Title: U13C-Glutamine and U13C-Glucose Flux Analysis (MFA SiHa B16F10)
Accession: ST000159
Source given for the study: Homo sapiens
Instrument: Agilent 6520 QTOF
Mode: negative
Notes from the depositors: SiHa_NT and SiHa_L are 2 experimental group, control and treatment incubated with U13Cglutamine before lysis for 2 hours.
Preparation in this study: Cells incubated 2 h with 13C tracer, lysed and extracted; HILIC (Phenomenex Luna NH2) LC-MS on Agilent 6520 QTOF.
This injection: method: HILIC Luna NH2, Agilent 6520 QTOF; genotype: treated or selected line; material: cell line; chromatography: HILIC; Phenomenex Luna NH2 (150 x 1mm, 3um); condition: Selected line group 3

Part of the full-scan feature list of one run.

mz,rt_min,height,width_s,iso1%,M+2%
309.081,9.63,4.5e3,14,-,-
283.091,9.63,4.5e3,13,-,-
955.971,9.65,2.1e4,59,-,-
215.069,9.65,9.9e3,12,-,-
300.037,9.65,7.5e3,16,17,-
802.561,9.65,4.8e3,49,56,-
780.565,9.65,4.4e3,48,45,-
236.059,9.65,4.2e3,15,-,-
312.094,9.65,3.9e3,8,-,-
205.062,9.66,2.7e4,11,-,-
301.999,9.66,9.2e3,12,18,15
204.066,9.66,8.8e3,8,-,-
201.058,9.66,6.7e3,12,-,-
208.071,9.66,6.4e3,10,-,-
186.111,9.66,4.4e3,16,-,-
202.052,9.68,2.8e4,11,13,-
224.021,9.68,2.1e4,14,-,-
227.031,9.68,8.2e3,14,-,-
298.988,9.68,6.0e3,13,-,-
239.068,9.70,2.3e4,16,8,6
115.020,9.70,9.2e3,14,-,-
190.052,9.73,1.1e5,10,5,-
187.041,9.73,7.4e4,9,10,-
193.061,9.73,4.3e4,10,-,-
189.052,9.73,3.4e4,10,-,-
181.049,9.73,1.8e4,14,11,-
186.044,9.73,1.7e4,10,-,-
192.063,9.73,1.5e4,10,-,-
279.069,9.73,4.0e3,12,-,-
207.094,9.78,1.8e4,13,-,-
160.061,9.86,9.4e3,17,-,-
146.045,9.90,5.7e3,18,-,-
215.033,9.96,4.7e4,17,-,-
212.022,9.96,9.2e3,21,14,-
321.081,9.96,4.1e3,18,-,-
322.077,10.03,1.6e4,17,19,7
146.081,10.03,1.1e4,23,10,-
254.079,10.05,1.4e4,19,13,35
438.163,10.05,8.2e3,19,29,-
218.103,10.06,2.2e5,20,11,2
726.542,10.06,7.3e3,92,-,-
437.208,10.10,6.7e3,15,-,-
128.035,10.20,2.8e4,17,8,5
154.062,10.31,7.6e4,37,8,-
134.047,10.36,4.0e3,48,-,-
215.045,10.41,4.3e3,6,-,-
176.044,10.43,7.6e3,71,-,-
116.035,10.46,6.9e3,23,-,-
147.048,10.46,4.8e3,23,-,-
74.025,10.50,7.0e3,21,-,-
214.048,10.51,4.8e4,34,-,-
146.045,10.53,6.6e4,23,-,-
148.051,10.55,6.6e3,24,-,-
216.019,10.78,7.0e3,22,-,-
273.127,10.81,1.7e4,20,31,-
139.043,10.93,8.7e3,40,-,-
135.030,10.95,2.1e4,44,-,-
216.098,11.23,2.7e4,39,-,-
181.009,11.60,6.7e3,106,-,-
155.047,11.60,4.1e3,25,-,-
509.018,11.76,5.3e3,44,-,-
165.040,11.78,1.1e4,33,-,-
340.989,11.78,3.8e3,62,-,-
469.027,11.80,9.0e3,45,18,-
141.017,11.81,2.0e5,77,5,-
223.020,11.81,1.6e4,61,-,-
574.992,11.81,6.7e3,45,21,-
492.989,11.83,1.2e4,55,-,-
427.017,11.83,9.3e3,57,17,-
59.015,11.85,4.1e4,82,3,1
387.025,11.86,2.0e4,51,15,-
345.015,11.86,1.9e4,63,-,-
368.976,11.86,9.8e3,81,-,-
532.981,11.86,5.5e3,57,-,-
405.156,11.86,4.5e3,139,-,-
516.950,11.90,3.9e3,63,17,-
305.022,11.91,2.5e4,57,-,-
410.987,11.91,1.9e4,64,-,-
551.029,11.91,4.6e3,40,-,-
245.043,11.93,2.9e4,26,-,-
263.011,11.96,7.1e3,74,11,-
328.984,12.00,2.0e4,83,-,-
195.051,12.06,1.1e4,28,-,-
450.979,12.10,7.5e3,67,-,-
151.026,12.11,1.3e4,22,9,-
246.981,12.25,1.9e4,103,8,-
434.947,12.26,5.5e3,80,-,-
286.973,12.41,8.6e3,100,8,-
176.983,12.43,1.8e4,140,-,-
352.944,12.43,6.9e3,96,-,-
270.941,12.55,6.5e3,74,-,-
310.933,12.55,4.1e3,63,-,-
287.051,12.61,1.7e4,25,-,-
173.104,12.66,7.9e3,57,-,-
204.970,12.66,7.0e3,122,-,-
111.020,12.66,5.9e3,25,11,-
198.965,13.00,5.8e3,96,-,-
167.021,13.15,5.1e3,15,-,-
400.867,13.16,6.4e3,60,5,-
333.059,13.26,3.9e4,19,13,5
294.903,13.26,1.1e4,63,5,-
334.896,13.26,6.8e3,62,-,-
156.954,13.26,3.9e3,69,-,-
336.069,13.28,1.1e4,19,7,-
228.931,13.30,8.4e3,65,-,-
355.041,13.30,5.2e3,20,-,-
116.963,13.31,6.3e3,162,-,-
188.939,13.41,2.2e4,65,-,-
154.012,13.56,6.5e3,17,-,-
132.031,13.58,1.3e4,17,-,-
135.039,13.60,5.0e3,18,-,-
134.037,13.60,4.8e3,18,-,-
275.999,13.63,4.0e3,22,-,-
168.027,13.65,2.9e4,20,-,-
273.992,13.65,7.4e3,24,27,-
208.020,13.66,6.4e3,22,20,-
339.069,13.66,4.6e3,14,-,-
172.041,13.66,4.2e3,19,-,-
313.985,13.66,3.9e3,23,28,-
146.046,13.68,8.1e4,17,16,-
148.052,13.68,4.2e4,17,-,-
170.034,13.68,1.4e4,20,-,-
149.055,13.68,1.4e4,17,-,-
128.035,13.68,1.0e4,16,-,-
130.042,13.68,4.7e3,18,-,-
337.062,13.68,4.6e3,15,38,-
315.081,13.70,6.9e3,13,-,-
317.087,13.70,6.7e3,14,-,-
151.062,13.70,5.2e3,17,-,-
359.044,13.70,4.7e3,14,-,-
361.050,13.70,4.6e3,14,-,-
319.093,13.71,3.9e3,15,-,-
150.059,13.73,1.1e4,17,-,-
171.037,13.73,5.1e3,20,-,-
169.031,13.73,4.9e3,20,-,-
545.070,13.95,9.1e3,23,21,12
540.053,13.96,3.0e4,21,19,9
662.101,13.96,1.7e4,22,28,-
562.035,13.98,1.5e4,21,21,9
122.968,13.98,9.9e3,90,-,-
667.118,13.98,5.9e3,22,-,-
567.051,13.98,5.4e3,22,-,-
684.082,14.00,4.9e3,21,29,-
145.098,14.01,1.2e4,57,-,-
78.960,14.73,4.0e3,25,-,-
242.080,14.75,1.2e4,22,9,-
244.056,14.75,5.1e3,26,-,-
168.043,14.76,1.3e4,25,6,-
122.975,14.76,6.2e3,23,-,-
182.059,14.78,8.0e3,23,-,-
278.047,14.78,4.2e3,20,-,-
96.970,14.80,8.6e3,21,-,-
232.924,14.93,7.6e3,55,-,-
372.022,15.08,3.8e3,34,-,-
177.034,15.16,4.1e3,32,-,-
657.123,15.18,1.5e4,21,30,-
350.040,15.18,1.5e4,35,15,11
128.035,15.18,7.5e3,23,-,-
160.007,15.18,3.8e3,23,-,-
288.066,15.20,6.0e3,24,23,-
679.105,15.20,5.7e3,23,27,-
160.008,15.20,4.1e3,11,-,-
328.058,15.21,9.1e4,29,-,-
143.046,15.21,1.2e4,24,9,-
310.087,15.21,1.0e4,23,-,-
330.060,15.21,8.5e3,28,23,-
260.089,15.21,4.3e3,16,-,-
311.092,15.21,4.2e3,24,26,-
306.077,15.23,1.1e6,23,13,9
635.141,15.23,5.0e4,18,28,19
272.089,15.23,4.1e4,24,14,-
254.078,15.25,6.4e3,22,14,-
659.124,15.25,3.8e3,21,-,-
329.061,15.26,1.2e4,29,-,-
228.099,15.28,5.5e3,24,16,-
318.077,15.28,3.9e3,30,-,-
651.115,15.30,7.4e3,21,-,-
673.097,15.30,5.1e3,22,30,30
660.132,15.33,9.6e3,14,37,21
366.015,15.33,5.8e3,39,-,-
344.032,15.38,1.6e4,32,-,-
526.165,15.40,4.4e4,17,32,11
353.049,15.41,1.5e5,19,22,8
295.043,15.43,7.8e3,17,-,-
375.031,15.43,4.2e3,19,-,-
309.104,15.60,6.1e3,16,-,-
229.134,15.61,1.1e4,20,-,-
307.109,15.63,6.6e4,15,-,-
355.074,15.63,1.0e4,10,20,-
333.091,15.63,9.3e3,19,-,-
232.924,15.63,7.7e3,22,-,-
373.084,15.63,4.7e3,15,29,-
289.102,15.70,4.4e4,18,20,8
245.114,15.71,4.6e3,19,-,-
507.056,15.73,5.8e3,15,32,20
248.973,15.76,9.9e3,111,-,-
218.068,15.76,5.3e3,13,-,-
188.057,15.76,4.7e3,10,-,-
203.068,15.76,4.4e3,14,-,-
231.063,15.78,3.0e4,12,-,-
189.053,15.78,8.1e3,12,-,-
233.071,15.78,6.2e3,11,-,-
174.044,15.78,4.6e3,16,-,-
261.073,15.80,1.1e4,12,15,-
263.080,15.80,6.2e3,12,31,-
115.051,15.81,6.7e3,18,-,-
147.031,15.85,4.4e3,16,17,-
517.112,15.86,9.0e3,24,-,-
112.042,15.86,3.9e3,17,-,-
327.984,15.91,6.9e3,19,-,-
676.062,15.93,5.9e3,18,20,-
692.036,15.93,4.5e3,19,22,18
289.995,15.95,1.5e4,19,8,-
192.018,15.95,1.3e4,23,-,-
459.020,15.95,8.5e3,22,-,-
501.030,15.95,5.7e3,14,18,-
481.013,15.95,5.1e3,19,-,-
670.055,15.95,4.7e3,18,21,16
421.064,15.96,7.6e4,18,12,3
210.029,15.96,7.5e4,23,6,2
443.046,15.96,2.7e4,20,-,-
78.960,15.96,2.1e4,23,-,-
632.099,15.96,1.8e4,14,17,-
654.081,15.96,1.4e4,16,20,-
311.977,15.96,8.2e3,20,-,-
865.117,15.96,6.1e3,14,26,15
351.970,15.96,4.6e3,22,-,-
96.970,15.98,1.7e4,23,-,-
120.981,15.98,9.5e3,25,-,-
232.011,16.00,3.1e4,26,-,-
288.003,16.00,7.1e3,25,-,-
117.018,16.00,6.7e3,13,-,-
198.918,16.00,4.3e3,19,-,-
198.956,16.01,3.9e3,28,-,-
272.001,16.01,3.8e3,27,-,-
247.985,16.03,8.0e3,27,-,-
314.966,16.03,4.8e3,32,-,-
343.973,16.05,7.4e3,29,-,-
133.014,16.10,3.8e4,24,-,-
115.004,16.10,9.2e3,26,-,-
134.019,16.10,7.3e3,25,-,-
135.021,16.11,1.3e4,24,-,-
136.024,16.13,1.2e4,25,-,-
613.129,16.15,1.9e4,17,-,-
615.110,16.18,5.0e3,7,-,-
628.055,16.21,1.0e4,19,25,-
236.988,16.21,9.5e3,29,-,-
617.111,16.23,9.7e3,23,-,-
650.046,16.23,4.3e3,20,41,-
633.071,16.23,4.0e3,15,-,-
634.075,16.25,4.6e3,17,-,-
238.995,16.25,3.9e3,29,-,-
606.074,16.26,8.6e4,22,20,14
619.118,16.26,7.2e3,24,-,-
302.534,16.26,6.8e3,20,22,-
611.090,16.28,2.7e4,22,-,-
614.104,16.28,2.5e4,24,-,-
644.030,16.28,6.5e3,19,-,-
616.110,16.28,4.9e3,15,-,-
565.047,16.30,2.3e4,20,-,-
593.049,16.30,2.1e4,19,19,12
569.065,16.30,6.2e3,21,-,-
576.084,16.31,5.5e4,20,20,21
612.094,16.31,3.6e4,24,-,-
609.035,16.31,1.7e4,13,-,-
575.081,16.31,1.2e4,21,-,-
598.066,16.31,7.3e3,19,25,-
615.095,16.31,6.4e3,10,-,-
285.032,16.31,5.2e3,17,17,-
571.068,16.33,1.7e5,20,13,11
425.080,16.33,2.2e4,20,20,16
570.064,16.33,2.0e4,20,-,-
305.044,16.33,5.6e3,31,-,-
610.076,16.33,5.2e3,13,-,-
631.012,16.33,4.3e3,21,-,-
568.059,16.35,1.4e4,20,-,-
171.006,16.35,3.9e3,19,-,-
329.972,16.36,5.2e3,20,-,-
566.052,16.36,5.0e3,18,-,-
664.116,16.38,7.5e3,19,30,-
234.028,16.38,4.7e3,20,-,-
528.061,16.38,3.8e3,20,-,-
567.054,16.38,3.8e3,20,-,-
174.016,16.40,2.1e4,19,-,-
216.981,16.40,6.6e3,18,-,-
252.913,16.45,8.0e3,10,-,-
118.943,16.45,6.2e3,18,-,-
96.966,16.45,4.4e3,15,-,-
134.917,16.46,7.0e3,17,-,-
174.941,16.46,7.0e3,6,-,-
404.043,16.48,6.2e3,13,24,-
265.042,16.51,1.7e4,21,-,-
232.922,16.51,4.9e3,19,-,-
259.022,16.51,4.8e3,22,-,-
288.949,16.53,4.4e3,11,19,-
338.066,16.55,6.2e3,13,-,-
265.147,16.55,4.2e3,59,-,-
611.144,16.96,6.0e4,23,28,23
671.081,16.96,6.1e3,22,33,30
633.126,16.98,1.2e4,21,27,22
687.055,16.98,4.1e3,23,-,-
649.099,17.00,1.6e4,21,27,31
305.068,17.00,1.1e4,23,30,-
192.903,17.06,3.9e3,30,-,-
174.948,17.20,1.7e4,26,-,-
78.960,17.25,3.9e3,21,-,-
350.857,17.36,5.5e3,37,-,-
159.892,17.41,4.0e3,26,-,-
195.906,17.43,2.1e4,25,-,-
176.896,17.43,2.0e4,25,-,-
272.882,17.45,3.5e4,28,23,15
196.906,17.45,1.1e4,28,-,-
177.895,17.45,3.9e3,23,-,-
194.906,17.46,1.3e5,25,-,-
116.929,17.48,4.4e4,23,-,-
117.929,17.50,6.0e3,19,-,-
192.905,17.53,1.0e4,374,-,-
310.990,17.53,6.3e3,23,-,-
270.877,17.65,5.4e3,45,19,-
116.961,17.80,5.4e3,396,-,-
138.941,17.96,4.9e3,202,-,-
195.033,18.10,8.1e3,19,-,-
196.036,18.10,5.3e3,21,-,-
295.985,18.11,6.6e3,21,-,-
191.020,18.13,3.0e4,19,20,-
193.026,18.13,2.3e4,18,-,-
194.030,18.15,1.0e4,20,-,-
270.873,18.40,6.0e3,22,-,-
187.996,18.53,3.8e3,20,-,-
236.862,18.61,8.0e3,146,-,-
220.887,18.70,7.2e3,156,-,-
440.132,18.73,5.4e3,21,27,-
463.977,19.00,5.1e3,19,19,17
431.038,19.01,4.2e3,21,27,12
426.022,19.03,1.6e4,21,17,7
114.927,19.05,6.1e3,314,-,-
188.903,19.13,7.8e3,158,-,-
230.860,19.20,3.8e3,143,-,-
248.870,19.28,5.9e3,258,-,-
132.937,19.41,1.2e4,332,-,-
345.009,19.66,1.3e4,22,-,-
382.965,19.66,6.4e3,20,-,-
270.877,19.70,7.4e3,129,-,-
481.976,19.98,1.6e4,26,-,-
519.934,20.00,6.7e3,27,-,-
402.011,20.01,4.1e3,26,-,-
402.996,20.06,8.4e3,30,14,-
489.985,20.06,4.2e3,31,44,-
483.968,20.06,4.2e3,32,-,-
542.896,20.08,4.2e3,30,-,-
520.918,20.10,1.1e4,32,-,-
525.934,20.10,6.0e3,32,-,-
408.012,20.10,4.8e3,32,-,-
371.538,20.10,4.3e3,20,-,-
487.978,20.11,1.3e4,30,27,-
558.874,20.11,3.9e3,31,23,-
482.962,20.13,2.8e4,31,-,-
504.940,20.16,6.0e3,26,-,-
306.076,20.18,2.8e4,43,15,11
263.006,20.21,6.2e3,32,-,-
527.961,20.23,1.5e4,36,-,-
176.899,20.23,4.4e3,46,-,-
587.971,20.25,3.9e3,32,-,-
506.989,20.26,9.8e3,37,-,-
134.047,20.26,5.9e3,37,-,-
195.906,20.26,4.8e3,61,-,-
263.475,20.26,4.6e3,32,-,-
431.038,20.26,3.9e3,37,-,-
543.943,20.28,2.5e4,38,16,-
507.990,20.28,5.4e3,35,-,-
426.022,20.30,1.5e4,37,16,-
565.922,20.30,7.8e3,39,-,-
528.960,20.30,3.8e3,34,-,-
511.004,20.31,1.7e4,35,28,-
548.959,20.31,7.4e3,38,-,-
346.055,20.31,7.1e3,38,18,-
505.988,20.33,6.6e4,36,-,-
581.899,20.33,7.3e3,36,17,24
661.900,20.33,3.8e3,36,-,-
545.943,20.35,4.2e3,40,-,-
980.017,20.51,5.9e5,3,21,5
119.036,20.51,1.1e5,3,7,-
1040.039,20.51,8.5e4,3,26,-
805.984,20.51,7.5e4,3,17,-
965.998,20.51,4.3e4,3,34,-
955.971,20.51,3.4e4,3,23,33
982.995,20.51,1.6e4,3,-,-
705.989,20.51,1.0e4,3,-,-
1001.919,20.51,9.5e3,3,-,-
999.919,20.51,8.4e3,4,25,-
996.011,20.51,6.1e3,4,31,-
691.973,20.51,5.9e3,4,-,-
880.020,20.51,5.8e3,3,-,-
210.914,20.98,1.1e4,432,-,-
393.961,21.28,6.2e3,21,-,-
521.982,21.30,9.8e3,23,-,-
527.000,21.31,4.8e3,23,-,-
270.882,21.76,8.2e3,218,-,-
196.906,22.15,3.9e3,320,-,-
195.907,22.81,4.2e3,156,-,-
